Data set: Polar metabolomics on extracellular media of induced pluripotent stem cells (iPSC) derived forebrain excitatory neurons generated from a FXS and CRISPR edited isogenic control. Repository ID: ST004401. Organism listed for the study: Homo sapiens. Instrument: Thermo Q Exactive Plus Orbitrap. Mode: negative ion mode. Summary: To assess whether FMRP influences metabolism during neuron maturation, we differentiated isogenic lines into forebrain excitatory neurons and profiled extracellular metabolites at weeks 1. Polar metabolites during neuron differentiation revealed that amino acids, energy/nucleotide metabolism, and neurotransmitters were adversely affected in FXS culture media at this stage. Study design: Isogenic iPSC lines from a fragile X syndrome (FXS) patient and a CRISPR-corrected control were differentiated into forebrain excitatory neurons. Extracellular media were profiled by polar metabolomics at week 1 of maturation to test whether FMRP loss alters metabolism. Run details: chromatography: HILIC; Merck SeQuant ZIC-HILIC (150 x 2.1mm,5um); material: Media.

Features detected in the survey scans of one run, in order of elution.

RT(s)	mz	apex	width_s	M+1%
763	207.088	4.5e4	10	-
763	285.038	3.7e4	23	-
763	191.019	3.3e4	16	-
763	353.179	3.3e4	14	-
764	169.097	3.1e5	69	-
764	118.050	2.2e5	75	-
764	151.117	1.0e5	17	-
764	287.039	4.6e4	23	-
764	135.970	3.5e4	16	-
765	235.121	1.9e5	106	-
765	185.090	1.6e5	22	-
765	219.066	1.1e5	23	-
765	243.081	8.0e4	23	-
765	146.094	7.0e4	17	-
765	100.932	6.7e4	22	-
765	221.154	6.6e4	78	24
765	314.190	5.7e4	20	7
765	259.059	5.0e4	27	-
765	151.076	4.0e4	27	-
765	347.162	3.9e4	16	-
765	371.177	3.4e4	18	-
767	152.001	7.9e4	107	-
767	141.030	4.6e4	25	-
767	170.101	3.4e4	6	-
767	156.894	3.3e4	32	-
768	117.020	1.8e5	10	-
768	228.089	1.6e5	7	-
768	174.078	1.5e5	33	-
768	225.089	1.4e5	3	-
768	203.057	1.1e5	36	-
768	104.024	1.1e5	13	-
768	211.073	1.1e5	43	-
768	143.035	1.1e5	23	-
768	237.089	1.1e5	12	-
768	255.100	9.6e4	10	-
768	230.105	9.5e4	6	-
768	229.084	9.0e4	3	-
768	165.077	8.8e4	43	-
768	241.084	8.5e4	17	4
768	239.105	7.7e4	3	-
